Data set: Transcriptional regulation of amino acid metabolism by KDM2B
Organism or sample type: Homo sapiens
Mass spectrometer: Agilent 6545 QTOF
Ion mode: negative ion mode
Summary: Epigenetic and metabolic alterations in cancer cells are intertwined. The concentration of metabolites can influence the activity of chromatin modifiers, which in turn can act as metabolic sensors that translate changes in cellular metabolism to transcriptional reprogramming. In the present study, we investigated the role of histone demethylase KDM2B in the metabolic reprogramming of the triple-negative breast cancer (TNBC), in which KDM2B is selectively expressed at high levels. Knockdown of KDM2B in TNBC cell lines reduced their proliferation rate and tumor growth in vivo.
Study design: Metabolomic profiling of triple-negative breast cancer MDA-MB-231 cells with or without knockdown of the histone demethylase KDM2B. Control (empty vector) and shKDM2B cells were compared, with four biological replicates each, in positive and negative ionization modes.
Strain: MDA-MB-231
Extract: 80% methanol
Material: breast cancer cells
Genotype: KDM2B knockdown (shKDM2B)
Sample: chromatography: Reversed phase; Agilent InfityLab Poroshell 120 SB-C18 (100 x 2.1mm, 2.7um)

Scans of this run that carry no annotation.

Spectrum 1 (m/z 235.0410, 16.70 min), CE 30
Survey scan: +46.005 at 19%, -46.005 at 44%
m_z <- c(89.004, 92.995, 102.004, 103.000, 104.020, 105.016, 107.010, 131.012, 145.028, 151.000, 171.007, 173.027, 174.024, 188.039, 189.036, 191.014, 194.986, 214.995, 216.038, 217.032, 218.032, 235.043)
abundance <- c(27, 5, 19, 100, 8, 8, 6, 10, 12, 8, 9, 5, 11, 19, 39, 6, 12, 26, 6, 37, 52, 13)

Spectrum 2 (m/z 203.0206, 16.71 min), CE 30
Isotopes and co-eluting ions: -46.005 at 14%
m_z <- c(129.020, 130.017, 157.015, 158.011, 160.027, 182.988)
abundance <- c(8, 17, 34, 100, 2, 2)

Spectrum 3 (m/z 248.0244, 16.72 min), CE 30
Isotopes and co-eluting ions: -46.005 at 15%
m_z <- c(89.004, 102.004, 103.000, 112.985, 131.012, 173.027, 174.024, 175.019, 176.995, 184.001, 185.874, 198.998, 201.021, 202.020, 203.014, 217.033, 218.030, 219.027, 220.029, 221.027, 226.992, 228.990)
abundance <- c(9, 8, 18, 11, 6, 15, 88, 56, 11, 24, 11, 8, 12, 100, 61, 14, 18, 16, 11, 9, 10, 12)

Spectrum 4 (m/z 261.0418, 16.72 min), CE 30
m_z <- c(129.020, 130.017, 131.012, 216.038, 217.035, 218.031, 219.027, 243.030, 244.029, 261.043)
abundance <- c(26, 100, 59, 3, 17, 23, 4, 10, 8, 11)

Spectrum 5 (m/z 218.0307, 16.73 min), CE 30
m_z <- c(86.008, 87.005, 88.007, 129.020, 130.015, 131.012, 135.004, 143.035, 144.032, 145.028, 171.030, 172.027, 173.022, 189.021, 198.998, 200.020, 201.016, 218.031)
abundance <- c(3, 6, 1, 1, 1, 1, 1, 1, 5, 4, 1, 14, 16, 1, 1, 2, 1, 100)

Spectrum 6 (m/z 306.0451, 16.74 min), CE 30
m_z <- c(130.017, 131.012, 145.028, 173.027, 174.022, 175.019, 201.013, 218.031, 220.983, 234.188, 243.031, 244.026, 245.023, 246.999, 261.044, 262.039, 263.035, 264.988, 266.987, 287.039, 288.034, 289.033)
abundance <- c(15, 20, 6, 12, 91, 100, 4, 4, 5, 10, 5, 11, 6, 5, 6, 20, 7, 4, 20, 24, 67, 23)

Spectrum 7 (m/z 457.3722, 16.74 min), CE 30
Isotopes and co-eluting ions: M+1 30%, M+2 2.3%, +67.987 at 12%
m_z <- c(71.893, 131.015, 135.047, 189.093, 295.246, 313.257, 314.264, 331.268, 332.271, 367.305, 368.309, 385.316, 386.314, 457.371)
abundance <- c(2, 2, 2, 2, 9, 19, 2, 21, 2, 10, 1, 61, 7, 100)

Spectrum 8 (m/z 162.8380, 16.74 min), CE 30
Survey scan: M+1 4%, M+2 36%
m_z <- c(57.013, 69.927, 89.003, 92.994, 96.093, 116.998, 118.992, 130.015, 131.012, 142.991, 144.031, 162.838)
abundance <- c(1, 7, 3, 2, 1, 2, 15, 2, 4, 5, 1, 100)

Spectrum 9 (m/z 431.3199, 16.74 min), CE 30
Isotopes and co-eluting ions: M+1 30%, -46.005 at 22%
m_z <- c(51.070, 85.990, 111.004, 124.837, 261.060, 356.807, 390.980)
abundance <- c(52, 60, 65, 64, 60, 64, 100)

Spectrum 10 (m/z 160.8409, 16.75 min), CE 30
m_z <- c(59.012, 99.043, 105.016, 116.927, 120.990, 131.012, 131.983, 132.980, 142.925, 160.840)
abundance <- c(1, 2, 1, 5, 2, 2, 3, 5, 2, 100)

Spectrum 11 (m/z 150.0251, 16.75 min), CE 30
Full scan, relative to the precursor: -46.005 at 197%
m_z <- c(62.930, 103.024, 104.020, 105.016, 130.016, 131.012)
abundance <- c(6, 5, 59, 100, 57, 65)

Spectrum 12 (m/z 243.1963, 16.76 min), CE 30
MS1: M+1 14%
m_z <- c(59.012, 92.994, 128.995, 146.959, 174.956, 181.159, 182.985, 192.911, 197.189, 198.194, 202.996, 223.000, 225.150, 226.154, 243.196)
abundance <- c(2, 2, 3, 3, 6, 5, 3, 1, 44, 2, 3, 4, 15, 3, 100)

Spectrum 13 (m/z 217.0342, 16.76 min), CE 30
m_z <- c(70.056, 86.008, 87.005, 96.958, 99.924, 130.017, 133.009, 143.035, 144.031, 152.996, 171.030, 172.027, 197.003, 199.022, 200.019, 217.033)
abundance <- c(2, 6, 6, 1, 1, 1, 1, 3, 8, 2, 8, 28, 1, 3, 4, 100)

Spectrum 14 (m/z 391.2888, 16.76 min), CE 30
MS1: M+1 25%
m_z <- c(72.953, 76.969, 94.979, 110.908, 266.987, 286.993, 302.989, 304.984, 322.211, 323.206, 330.983)
abundance <- c(13, 21, 21, 16, 100, 29, 15, 27, 26, 25, 14)

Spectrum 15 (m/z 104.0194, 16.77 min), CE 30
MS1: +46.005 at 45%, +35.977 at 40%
m_z <- c(62.323, 71.325, 76.273, 99.169)
abundance <- c(37, 100, 45, 40)

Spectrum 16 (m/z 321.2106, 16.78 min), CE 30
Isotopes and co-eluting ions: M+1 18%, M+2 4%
m_z <- c(96.958, 321.209)
abundance <- c(10, 100)

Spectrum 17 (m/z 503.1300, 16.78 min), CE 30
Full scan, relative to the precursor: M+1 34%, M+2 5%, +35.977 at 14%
m_z <- c(67.917, 72.087, 78.094, 110.850, 156.989, 250.200, 292.158, 383.942, 462.498, 467.340, 503.135)
abundance <- c(1, 1, 1, 1, 1, 1, 1, 1, 1, 5, 100)

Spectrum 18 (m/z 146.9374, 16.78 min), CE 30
m_z <- c(56.359, 59.097, 62.748, 87.925, 102.947, 118.513)
abundance <- c(72, 72, 70, 100, 94, 83)

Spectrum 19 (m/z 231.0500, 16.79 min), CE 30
m_z <- c(70.941, 85.012, 86.008, 87.005, 99.924, 100.025, 115.919, 116.927, 131.012, 143.951, 147.005, 167.012, 171.005, 182.985, 185.874, 187.871, 190.991, 210.999, 212.869, 213.868, 214.038, 231.051)
abundance <- c(1, 2, 7, 4, 3, 3, 3, 2, 2, 2, 2, 2, 2, 2, 4, 5, 3, 6, 2, 2, 2, 100)

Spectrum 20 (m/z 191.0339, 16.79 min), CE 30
m_z <- c(58.993, 87.924, 102.947, 103.919, 105.016, 111.007, 130.017, 142.991, 146.937, 160.842, 170.988)
abundance <- c(12, 6, 100, 5, 2, 3, 5, 3, 33, 6, 5)

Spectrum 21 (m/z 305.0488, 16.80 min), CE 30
m_z <- c(70.895, 130.016, 131.012, 145.028, 173.027, 174.024, 175.019, 181.006, 201.013, 216.987, 220.983, 234.188, 243.031, 244.029, 244.983, 261.044, 262.037, 264.990, 284.998, 286.041, 287.039, 288.033)
abundance <- c(8, 19, 12, 12, 39, 100, 47, 7, 7, 7, 14, 16, 5, 11, 16, 11, 16, 16, 5, 11, 57, 39)

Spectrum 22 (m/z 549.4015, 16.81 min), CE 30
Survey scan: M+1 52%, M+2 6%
m_z <- c(72.082, 135.864, 340.987, 402.982, 448.989, 488.990, 503.391)
abundance <- c(25, 16, 29, 20, 19, 23, 100)

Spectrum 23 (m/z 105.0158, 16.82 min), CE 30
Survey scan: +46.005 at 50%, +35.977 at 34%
m_z <- c(57.296, 66.588, 80.603, 87.283, 94.411)
abundance <- c(93, 82, 100, 91, 94)

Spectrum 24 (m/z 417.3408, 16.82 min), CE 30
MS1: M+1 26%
m_z <- c(60.091, 71.990, 94.979, 98.040, 149.027, 149.946, 174.085, 220.833, 236.948, 248.996, 272.996, 293.003, 345.249, 356.979, 376.981, 396.988)
abundance <- c(6, 7, 15, 5, 100, 6, 7, 7, 6, 9, 8, 8, 21, 8, 7, 12)

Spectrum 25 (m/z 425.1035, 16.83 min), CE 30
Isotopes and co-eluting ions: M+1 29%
m_z <- c(381.110, 382.114, 425.107)
abundance <- c(100, 12, 41)

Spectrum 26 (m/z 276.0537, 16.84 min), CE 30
m_z <- c(129.020, 130.017, 131.012, 143.035, 144.031, 145.028, 192.990, 231.051, 232.047, 233.042, 234.188, 244.025, 257.046, 258.045, 259.039, 276.055)
abundance <- c(7, 67, 100, 3, 32, 43, 9, 6, 28, 15, 6, 5, 2, 8, 2, 8)

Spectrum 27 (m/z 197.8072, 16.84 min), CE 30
m_z <- c(68.994, 135.006, 160.840, 162.838, 176.995, 197.808)
abundance <- c(2, 2, 24, 77, 3, 100)

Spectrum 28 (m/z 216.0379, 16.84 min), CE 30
m_z <- c(72.957, 85.012, 86.008, 87.005, 130.017, 133.009, 143.035, 148.884, 152.996, 166.992, 171.030, 176.995, 197.003, 199.025, 216.038)
abundance <- c(3, 2, 13, 4, 3, 2, 6, 2, 3, 2, 23, 3, 4, 7, 100)

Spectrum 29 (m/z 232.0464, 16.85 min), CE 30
m_z <- c(86.008, 87.005, 100.025, 101.021, 102.004, 103.001, 115.919, 116.995, 131.012, 143.951, 166.992, 185.874, 187.041, 187.870, 192.990, 200.019, 210.999, 213.017, 213.868, 214.038, 215.033, 232.047)
abundance <- c(3, 5, 2, 3, 4, 2, 2, 1, 1, 1, 1, 1, 1, 3, 1, 1, 1, 1, 1, 1, 1, 100)

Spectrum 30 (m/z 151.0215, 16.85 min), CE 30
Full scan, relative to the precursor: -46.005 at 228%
m_z <- c(51.973, 54.956, 71.967, 89.004, 94.069, 104.020, 105.016, 130.015, 131.012, 151.019)
abundance <- c(4, 5, 11, 5, 5, 17, 100, 7, 55, 6)

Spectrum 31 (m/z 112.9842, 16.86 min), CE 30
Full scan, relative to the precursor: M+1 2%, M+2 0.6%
m_z <- c(68.994, 70.631, 73.237, 97.722, 112.984)
abundance <- c(100, 7, 3, 4, 3)

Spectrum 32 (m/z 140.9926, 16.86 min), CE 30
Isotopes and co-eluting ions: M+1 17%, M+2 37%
m_z <- c(76.188, 95.525, 137.796)
abundance <- c(100, 81, 78)

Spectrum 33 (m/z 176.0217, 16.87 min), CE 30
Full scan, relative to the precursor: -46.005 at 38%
m_z <- c(87.005, 92.995, 111.005, 113.000, 118.965, 126.876, 130.017, 131.012, 146.011, 146.959, 152.033, 154.991, 160.976, 176.022)
abundance <- c(9, 42, 7, 43, 12, 5, 21, 21, 6, 100, 6, 14, 11, 34)

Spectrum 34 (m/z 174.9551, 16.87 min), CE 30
m_z <- c(111.005, 118.965, 129.020, 130.017, 132.981, 146.961, 154.991, 160.975, 174.955)
abundance <- c(4, 8, 2, 4, 2, 100, 8, 12, 15)

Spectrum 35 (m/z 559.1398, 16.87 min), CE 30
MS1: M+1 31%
m_z <- c(61.987, 72.957, 445.143, 473.140, 483.125, 515.152, 516.153, 517.133, 559.139)
abundance <- c(2, 2, 3, 7, 15, 100, 14, 5, 22)

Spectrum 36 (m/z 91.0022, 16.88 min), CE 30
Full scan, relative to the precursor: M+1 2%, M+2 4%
m_z <- c(70.740, 73.886)
abundance <- c(100, 26)

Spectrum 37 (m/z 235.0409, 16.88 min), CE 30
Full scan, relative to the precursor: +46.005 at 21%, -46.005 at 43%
m_z <- c(89.004, 92.994, 102.004, 103.000, 104.020, 131.012, 144.031, 145.028, 151.000, 158.011, 159.006, 170.986, 174.022, 175.019, 188.039, 189.036, 194.986, 199.891, 214.995, 217.033, 218.031, 235.043)
abundance <- c(32, 5, 13, 100, 8, 10, 8, 15, 12, 6, 8, 12, 10, 5, 15, 41, 17, 5, 35, 32, 45, 13)

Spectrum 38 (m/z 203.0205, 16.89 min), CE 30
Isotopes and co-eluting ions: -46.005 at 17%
m_z <- c(129.020, 130.015, 157.015, 158.011, 182.985)
abundance <- c(7, 17, 33, 100, 2)

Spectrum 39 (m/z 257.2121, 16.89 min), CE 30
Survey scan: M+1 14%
m_z <- c(59.012, 92.995, 152.996, 193.008, 211.206, 216.989, 236.997, 257.213)
abundance <- c(100, 2, 3, 3, 3, 10, 5, 28)

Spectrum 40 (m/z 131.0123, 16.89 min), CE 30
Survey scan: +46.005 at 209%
m_z <- c(65.772, 71.737, 110.478, 122.096, 125.510)
abundance <- c(50, 100, 58, 54, 63)

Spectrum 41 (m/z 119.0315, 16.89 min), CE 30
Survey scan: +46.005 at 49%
m_z <- c(64.180, 105.540)
abundance <- c(100, 91)

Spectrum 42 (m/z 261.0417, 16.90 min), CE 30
m_z <- c(129.020, 130.017, 131.012, 216.039, 217.036, 218.031, 219.027, 243.030, 244.029, 261.043)
abundance <- c(27, 100, 61, 2, 15, 26, 3, 9, 9, 9)

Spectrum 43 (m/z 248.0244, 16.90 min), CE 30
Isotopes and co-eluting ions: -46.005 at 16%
m_z <- c(89.003, 102.004, 103.000, 112.984, 117.016, 156.012, 173.027, 174.024, 175.019, 176.995, 184.001, 185.874, 201.021, 202.020, 203.015, 217.036, 218.031, 219.027, 220.029, 221.027, 226.992, 228.990)
abundance <- c(8, 15, 27, 18, 14, 8, 16, 88, 41, 11, 24, 12, 16, 100, 59, 11, 26, 16, 21, 12, 11, 14)

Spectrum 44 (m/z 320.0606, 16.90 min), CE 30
m_z <- c(96.958, 131.012, 145.028, 174.022, 175.019, 188.039, 189.036, 194.986, 214.994, 216.990, 219.174, 232.982, 258.999, 276.055, 278.984, 287.039, 288.038, 289.033, 298.992, 301.057, 302.050, 303.049)
abundance <- c(100, 6, 3, 11, 18, 10, 10, 5, 7, 3, 3, 4, 4, 5, 5, 4, 5, 4, 5, 8, 10, 4)

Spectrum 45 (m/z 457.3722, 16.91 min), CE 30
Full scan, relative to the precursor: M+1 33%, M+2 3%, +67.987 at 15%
m_z <- c(99.008, 131.015, 135.047, 189.093, 295.247, 313.258, 314.259, 331.268, 332.271, 367.305, 385.316, 386.315, 457.371)
abundance <- c(1, 2, 2, 2, 8, 17, 2, 21, 2, 8, 60, 8, 100)

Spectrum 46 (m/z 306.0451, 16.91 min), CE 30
m_z <- c(130.017, 131.012, 173.027, 174.024, 175.019, 216.990, 218.028, 219.030, 226.992, 234.184, 243.031, 244.026, 244.983, 246.999, 261.040, 262.039, 263.035, 266.987, 287.039, 288.034, 289.032, 306.048)
abundance <- c(15, 26, 7, 80, 100, 7, 6, 6, 5, 9, 6, 10, 8, 6, 6, 20, 9, 20, 17, 61, 22, 5)

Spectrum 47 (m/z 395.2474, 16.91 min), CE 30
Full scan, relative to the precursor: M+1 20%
m_z <- c(96.958, 166.994, 198.924, 234.256, 380.378, 395.246)
abundance <- c(3, 1, 1, 1, 1, 100)

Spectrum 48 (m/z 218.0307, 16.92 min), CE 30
m_z <- c(71.930, 86.008, 87.005, 88.007, 89.003, 99.924, 130.015, 135.006, 143.035, 144.031, 145.028, 171.031, 172.027, 173.022, 189.021, 198.982, 200.019, 201.016, 218.031)
abundance <- c(1, 3, 7, 1, 1, 1, 1, 1, 1, 6, 6, 2, 20, 20, 1, 1, 2, 1, 100)

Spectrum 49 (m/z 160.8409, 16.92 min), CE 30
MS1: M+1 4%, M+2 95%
m_z <- c(57.033, 105.016, 116.927, 120.990, 131.014, 131.983, 132.980, 140.996, 160.840)
abundance <- c(1, 2, 3, 2, 1, 3, 4, 1, 100)

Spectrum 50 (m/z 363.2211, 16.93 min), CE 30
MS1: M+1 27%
m_z <- c(96.958, 255.234, 256.236, 302.989, 342.991, 363.220)
abundance <- c(2, 100, 7, 2, 2, 31)

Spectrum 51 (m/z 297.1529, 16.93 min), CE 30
m_z <- c(69.927, 112.984, 183.011, 253.252, 256.983, 276.988, 279.232)
abundance <- c(100, 33, 26, 99, 36, 34, 26)

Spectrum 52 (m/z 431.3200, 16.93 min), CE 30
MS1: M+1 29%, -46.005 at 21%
m_z <- c(50.048, 72.958, 248.108, 306.985, 308.742, 330.977, 350.985, 363.221, 370.999, 390.988)
abundance <- c(51, 48, 60, 66, 52, 60, 100, 65, 55, 70)

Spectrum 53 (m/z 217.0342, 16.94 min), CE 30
m_z <- c(70.058, 85.012, 86.009, 87.005, 96.958, 119.046, 130.015, 131.012, 133.009, 143.035, 144.031, 152.996, 171.030, 172.027, 174.042, 176.997, 197.003, 198.025, 199.022, 200.019, 217.033)
abundance <- c(4, 1, 6, 5, 1, 1, 1, 1, 2, 4, 9, 2, 12, 30, 1, 1, 2, 1, 2, 3, 100)

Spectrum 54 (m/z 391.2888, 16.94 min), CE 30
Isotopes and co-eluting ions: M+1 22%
m_z <- c(55.904, 76.969, 81.974, 94.980, 118.032, 175.928, 257.171, 266.987, 286.993, 304.984, 327.234, 350.985)
abundance <- c(11, 22, 10, 18, 12, 12, 11, 100, 40, 25, 16, 20)

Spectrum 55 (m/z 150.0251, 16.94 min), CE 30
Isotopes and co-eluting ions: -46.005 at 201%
m_z <- c(58.993, 63.892, 76.969, 78.999, 104.019, 105.016, 130.017, 131.012)
abundance <- c(6, 6, 11, 6, 60, 100, 54, 71)

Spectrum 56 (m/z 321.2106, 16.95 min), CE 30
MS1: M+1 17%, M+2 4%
m_z <- c(96.958, 175.019, 321.209)
abundance <- c(10, 1, 100)

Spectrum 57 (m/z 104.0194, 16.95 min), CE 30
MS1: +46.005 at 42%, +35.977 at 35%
m_z <- c(53.802, 57.081, 66.105, 70.488, 79.311)
abundance <- c(41, 37, 41, 100, 38)

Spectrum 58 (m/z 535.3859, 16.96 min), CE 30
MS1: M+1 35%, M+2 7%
m_z <- c(76.969, 94.979, 122.973, 193.888, 489.380, 490.384, 520.879)
abundance <- c(4, 19, 4, 3, 100, 16, 3)

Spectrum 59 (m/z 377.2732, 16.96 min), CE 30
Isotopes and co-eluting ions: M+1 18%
m_z <- c(50.048, 50.954, 57.919, 69.073, 69.955, 73.028, 80.081, 136.990, 221.852, 233.003, 292.984, 309.176, 310.183, 316.987, 336.986, 356.986)
abundance <- c(9, 9, 9, 10, 35, 32, 12, 27, 11, 19, 26, 100, 13, 30, 17, 19)

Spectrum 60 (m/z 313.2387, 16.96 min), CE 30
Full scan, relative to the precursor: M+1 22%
m_z <- c(59.012, 91.021, 157.979, 211.206, 229.010, 251.237, 252.240, 252.990, 269.249, 272.992, 282.041, 292.979, 295.229, 296.230, 313.236)
abundance <- c(3, 9, 2, 2, 3, 40, 4, 1, 2, 5, 5, 2, 39, 6, 100)

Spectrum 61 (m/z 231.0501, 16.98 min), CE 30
m_z <- c(72.031, 86.009, 87.005, 99.924, 100.025, 101.021, 111.007, 115.919, 144.922, 147.005, 167.012, 171.005, 182.985, 185.874, 187.871, 190.991, 210.999, 214.035, 231.051)
abundance <- c(2, 4, 5, 3, 2, 2, 2, 3, 2, 2, 2, 2, 2, 2, 7, 6, 5, 2, 100)

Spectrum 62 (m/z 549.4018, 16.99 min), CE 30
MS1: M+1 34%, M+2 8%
m_z <- c(56.929, 66.922, 72.052, 82.973, 136.035, 163.087, 182.805, 277.874, 306.709, 340.987, 503.392, 504.390, 528.990)
abundance <- c(14, 17, 14, 15, 14, 16, 17, 17, 16, 20, 100, 18, 21)

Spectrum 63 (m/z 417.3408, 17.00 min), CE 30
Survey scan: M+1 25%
m_z <- c(86.974, 94.979, 131.015, 138.090, 149.027, 248.996, 293.003, 321.888, 345.249, 345.651, 356.979, 376.988, 396.988)
abundance <- c(5, 20, 12, 5, 100, 7, 6, 5, 17, 5, 7, 5, 7)
